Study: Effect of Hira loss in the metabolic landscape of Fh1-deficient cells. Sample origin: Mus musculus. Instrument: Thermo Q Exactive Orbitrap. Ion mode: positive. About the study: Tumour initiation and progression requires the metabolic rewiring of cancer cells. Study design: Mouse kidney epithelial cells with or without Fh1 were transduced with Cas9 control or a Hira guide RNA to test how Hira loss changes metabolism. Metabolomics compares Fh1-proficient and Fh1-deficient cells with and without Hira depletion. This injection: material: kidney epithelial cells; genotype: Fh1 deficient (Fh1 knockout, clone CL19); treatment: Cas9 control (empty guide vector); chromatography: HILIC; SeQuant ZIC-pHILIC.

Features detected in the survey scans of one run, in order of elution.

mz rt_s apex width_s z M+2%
760.583 336 5.9e5 22 - -
96.081 336 5.9e5 19 - -
280.121 336 5.7e5 26 - -
394.189 336 5.3e5 32 - -
438.178 336 5.3e5 26 1 -
339.621 336 3.1e5 8 - -
193.095 336 2.7e5 6 - -
550.231 336 2.4e5 15 - -
352.142 336 2.4e5 7 - -
118.095 336 2.3e5 12 - -
324.143 336 2.2e5 14 - -
470.285 336 2.1e5 12 - -
118.082 337 1.0e6 13 - -
506.205 337 8.1e5 21 - -
270.148 337 7.9e5 20 - -
126.132 337 7.4e5 16 - -
421.199 337 4.4e5 23 - -
410.183 337 3.1e5 22 - -
318.154 337 2.9e5 30 - -
419.184 337 2.2e5 17 - -
422.184 339 8.3e5 24 - -
79.125 339 4.6e5 17 - -
364.267 339 4.3e5 21 - -
388.196 339 4.1e5 30 - -
120.093 339 3.0e5 17 - -
732.551 339 2.8e5 8 - -
210.112 339 2.7e5 9 - -
251.175 339 2.3e5 12 - -
406.189 339 2.1e5 27 - -
430.206 339 2.1e5 14 - -
180.086 339 2.0e5 6 - -
127.133 340 4.1e5 15 - -
786.598 340 2.8e5 19 - -
420.168 340 2.7e5 24 - -
758.567 340 2.7e5 14 - -
436.199 340 2.4e5 20 - -
212.060 340 2.2e5 20 - -
537.281 340 2.2e5 7 - -
103.125 340 2.1e5 8 - -
244.190 340 2.0e5 29 - -
454.134 341 3.6e5 21 - -
220.182 341 2.2e5 6 - -
167.163 342 2.0e6 19 1 -
212.111 342 4.9e5 41 - -
212.116 342 3.2e5 26 - -
224.128 342 2.1e5 17 - -
337.224 343 9.5e5 19 1 -
146.165 343 3.2e5 25 - -
615.261 343 2.2e5 20 - -
318.169 343 2.0e5 9 - -
79.021 344 2.2e6 19 - -
244.094 344 2.2e6 21 1 -
508.346 344 1.5e6 20 1 -
384.179 344 8.4e5 23 - -
126.142 344 6.2e5 14 - -
353.206 344 4.2e5 103 - -
452.136 344 3.9e5 17 - -
128.082 344 3.0e5 6 - -
187.097 344 2.3e5 21 - -
243.134 344 2.1e5 13 - -
366.210 344 2.0e5 20 - -
90.091 346 2.2e6 35 - -
88.076 346 1.7e6 27 - -
145.097 346 2.2e5 16 - -
212.078 347 4.0e5 12 - -
365.252 347 3.7e5 9 - -
243.149 347 2.5e5 12 - -
79.021 348 2.1e6 9 - -
185.128 348 2.9e5 28 - -
288.202 349 4.7e5 33 - -
486.280 349 3.8e5 14 - -
170.118 349 2.0e5 21 - -
218.113 350 2.9e5 26 - -
174.095 350 2.7e5 13 - -
200.173 351 2.6e5 9 - -
240.109 351 2.1e5 20 - -
414.259 353 4.7e5 18 - -
374.062 353 2.1e5 14 - -
405.199 354 3.8e5 16 - -
161.092 354 2.8e5 75 - -
130.050 354 2.3e5 5 - -
70.065 355 1.9e6 8 - -
282.119 355 1.3e6 20 1 -
344.034 355 5.3e5 71 - -
98.984 355 3.9e5 39 - -
212.111 355 3.2e5 12 - -
212.060 355 2.6e5 19 - -
758.220 356 2.5e5 12 - -
152.071 357 2.2e5 12 - -
116.064 358 4.1e5 25 - -
116.085 358 2.3e5 8 - -
116.065 361 9.0e5 15 - -
298.096 362 2.2e5 12 - -
116.066 363 1.9e6 9 - -
98.983 363 4.1e5 7 - -
198.185 363 2.6e5 12 - -
186.112 363 2.3e5 11 - -
157.097 364 2.4e6 21 - -
156.102 364 7.2e5 23 - -
205.143 364 4.0e5 35 - -
685.202 364 3.1e5 37 - -
249.123 364 2.3e5 8 - -
79.021 365 2.2e6 14 - -
498.280 365 1.2e6 23 1 -
355.186 365 4.8e5 20 - -
446.065 365 3.6e5 20 - -
442.071 367 1.1e6 21 1 93
309.147 367 6.4e5 21 1 -
294.133 367 2.5e5 6 - -
386.180 367 2.1e5 11 - -
203.139 367 2.0e5 18 - -
90.091 368 2.4e6 11 - -
231.133 368 8.1e5 28 - -
118.122 368 8.0e5 15 - -
113.107 368 4.5e5 18 - -
253.179 368 2.5e5 19 - -
219.019 368 2.5e5 13 - -
128.107 368 2.0e5 22 - -
354.202 369 3.3e5 25 - -
388.253 369 2.0e5 21 - -
117.077 370 2.3e5 28 - -
158.100 370 2.1e5 22 - -
116.085 371 2.3e5 13 - -
116.057 371 2.0e5 13 - -
286.201 372 4.2e5 62 - -
102.091 372 2.7e5 42 - -
244.190 372 2.2e5 9 - -
79.021 374 2.3e6 8 - -
221.138 374 2.3e5 30 - -
125.090 375 5.4e5 113 - -
168.113 375 3.8e5 101 - -
332.005 375 3.8e5 66 - -
169.097 375 3.0e5 67 - -
235.154 375 2.7e5 85 - -
180.159 375 2.1e5 8 - -
151.096 376 4.0e5 90 - -
156.138 376 3.3e5 60 - -
165.102 376 2.8e5 32 - -
188.092 376 2.6e5 36 - -
98.983 377 4.5e5 14 - -
136.062 377 2.8e5 39 - -
252.997 378 8.1e5 200 - -
285.180 378 2.8e5 37 - -
212.109 379 6.5e5 19 - -
102.074 382 1.2e6 75 - -
160.133 382 9.3e5 16 - -
244.128 382 8.8e5 32 - -
139.050 382 6.4e5 56 - -
129.066 382 6.1e5 84 - -
74.060 382 6.1e5 42 - -
100.112 382 5.0e5 44 - -
89.071 382 4.3e5 22 - -
136.087 382 4.3e5 42 - -
190.957 382 4.2e5 12 - -
100.076 382 3.9e5 50 - -
126.102 382 3.1e5 42 - -
147.076 382 3.0e5 30 - -
126.074 382 2.9e5 40 - -
92.071 382 2.7e5 7 - -
206.140 382 2.1e5 35 - -
222.170 382 2.0e5 19 - -
146.081 383 2.3e6 19 - -
203.103 383 1.2e6 28 - -
111.117 383 6.4e5 106 - -
142.086 383 5.6e5 45 - -
248.124 383 3.8e5 25 - -
198.113 383 3.4e5 40 - -
177.054 383 3.1e5 39 - -
308.196 383 2.7e5 25 - -
299.161 383 2.4e5 31 - -
256.165 383 2.1e5 23 - -
128.082 383 2.0e5 19 - -
414.189 384 3.8e5 34 - -
212.112 384 3.5e5 20 - -
374.062 384 2.9e5 32 - -
372.065 384 2.3e5 30 - -
212.074 384 2.1e5 34 - -
231.124 387 5.7e5 183 - -
243.137 387 2.0e5 18 - -
382.200 388 1.1e6 43 1 -
98.984 388 4.3e5 25 - -
486.280 388 4.1e5 27 - -
261.159 388 3.1e5 42 - -
243.149 388 2.5e5 42 - -
302.138 388 2.1e5 32 - -
315.158 389 2.1e6 37 - -
99.055 389 2.9e5 36 - -
135.084 389 2.6e5 14 - -
148.097 389 2.0e5 13 - -
190.107 390 9.5e5 170 - -
205.037 390 2.0e5 28 - -
90.091 391 1.9e6 6 - -
405.199 391 4.3e5 41 - -
229.154 391 2.7e5 26 - -
414.259 392 4.7e5 33 1 -
227.139 392 2.4e5 33 - -
288.143 395 5.4e5 163 - -
244.118 395 3.7e5 60 - -
250.988 395 2.9e5 33 - -
271.165 395 2.4e5 28 - -
